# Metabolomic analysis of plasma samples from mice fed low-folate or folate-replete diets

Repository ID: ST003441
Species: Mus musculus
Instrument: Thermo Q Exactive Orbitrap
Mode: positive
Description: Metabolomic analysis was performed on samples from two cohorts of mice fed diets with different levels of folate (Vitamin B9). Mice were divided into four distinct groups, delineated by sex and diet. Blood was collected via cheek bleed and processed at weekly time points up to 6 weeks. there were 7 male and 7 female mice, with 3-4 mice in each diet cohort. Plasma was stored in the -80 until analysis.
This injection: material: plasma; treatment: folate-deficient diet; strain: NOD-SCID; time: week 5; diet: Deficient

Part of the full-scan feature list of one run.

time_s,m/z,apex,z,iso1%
753,191.139,9.6e6,1,9
756,115.087,2.2e6,-,-
757,133.097,1.0e7,1,6
757,116.071,8.7e6,1,5
763,135.102,3.5e7,-,-
765,247.166,1.7e6,-,-
766,137.071,1.4e6,1,9
772,234.077,1.7e6,-,-
773,135.102,3.3e7,-,-
773,161.128,4.6e6,1,7
801,147.113,4.7e6,-,-
811,191.077,1.4e6,1,9
812,169.095,2.7e6,-,-
813,147.113,5.0e7,1,6
813,130.086,4.1e7,1,7
814,84.081,4.3e6,1,6
815,137.103,2.7e6,-,-
815,129.102,1.7e6,-,-
819,155.127,3.4e6,-,-
820,131.090,2.5e6,-,-
844,158.092,1.8e6,1,7
847,175.119,1.1e8,1,7
847,197.101,2.0e6,1,7
848,176.116,1.6e6,-,-
848,130.098,1.3e6,1,7
850,185.127,1.7e7,-,-
858,73.065,3.5e6,-,-
882,135.102,2.7e7,-,-
935,73.065,3.7e6,-,-
1003,212.095,3.3e7,-,-
1003,214.091,1.4e6,-,-
1022,213.098,2.4e6,-,-
1035,250.051,1.6e6,-,-
1039,128.954,2.4e6,-,-
1056,234.077,5.7e6,-,-
1064,128.948,2.2e6,-,-
1069,135.102,3.2e7,-,-
1070,128.949,3.9e6,-,-
1070,235.921,2.6e6,-,-
1070,128.993,1.9e6,-,-
1070,128.960,1.7e6,-,-
1071,157.084,1.8e7,1,7
1071,318.900,1.0e7,-,-
1071,208.938,7.5e6,-,-
1071,213.146,5.9e6,1,10
1071,592.829,5.3e6,1,7
1071,614.809,4.2e6,-,-
1071,464.882,3.5e6,-,-
1071,738.810,2.4e6,1,12
1071,632.846,2.3e6,-,-
1071,548.865,2.1e6,-,-
1071,398.885,1.8e6,-,-
1071,212.936,1.5e6,-,-
1071,625.786,1.3e6,-,-
1072,380.874,3.8e7,-,-
1072,424.864,1.1e7,1,6
1072,530.829,5.7e6,1,7
1072,486.864,4.8e6,1,10
1072,296.918,4.7e6,1,5
1072,654.828,4.0e6,1,14
1072,354.895,3.2e6,-,-
1072,764.737,2.9e6,1,11
1072,698.765,2.5e6,1,10
1072,716.828,1.7e6,-,-
1072,605.792,1.7e6,1,12
1072,519.839,1.7e6,-,-
1072,760.791,1.5e6,1,14
1072,612.837,1.3e6,-,-
1072,742.756,1.2e6,-,-
1073,128.953,4.5e8,1,1
1073,274.910,1.1e8,1,2
1073,234.918,1.1e8,-,-
1073,340.882,5.7e7,1,4
1073,168.946,3.2e7,1,1
1073,446.846,2.8e7,1,5
1073,486.838,1.8e7,1,5
1073,552.811,1.5e7,1,7
1073,402.882,9.8e6,1,7
1073,314.902,7.8e6,1,3
1073,658.774,7.3e6,-,-
1073,358.892,4.8e6,-,-
1073,636.792,4.1e6,1,8
1073,420.867,3.8e6,1,6
1073,676.809,3.4e6,1,11
1073,541.820,2.5e6,-,-
1073,720.774,2.3e6,1,12
1073,499.828,2.1e6,-,-
1073,466.842,1.9e6,-,-
1073,822.792,1.7e6,-,-
1073,581.838,1.6e6,-,-
1073,906.775,1.6e6,1,21
1073,804.757,1.5e6,-,-
1073,561.828,1.4e6,-,-
1073,826.738,1.2e6,-,-
1075,508.847,6.2e6,-,-
1075,252.928,4.9e6,-,-
1075,570.846,4.5e6,1,12
1075,698.791,2.7e6,1,16
1075,782.774,1.9e6,1,10
1075,171.099,1.8e6,-,-
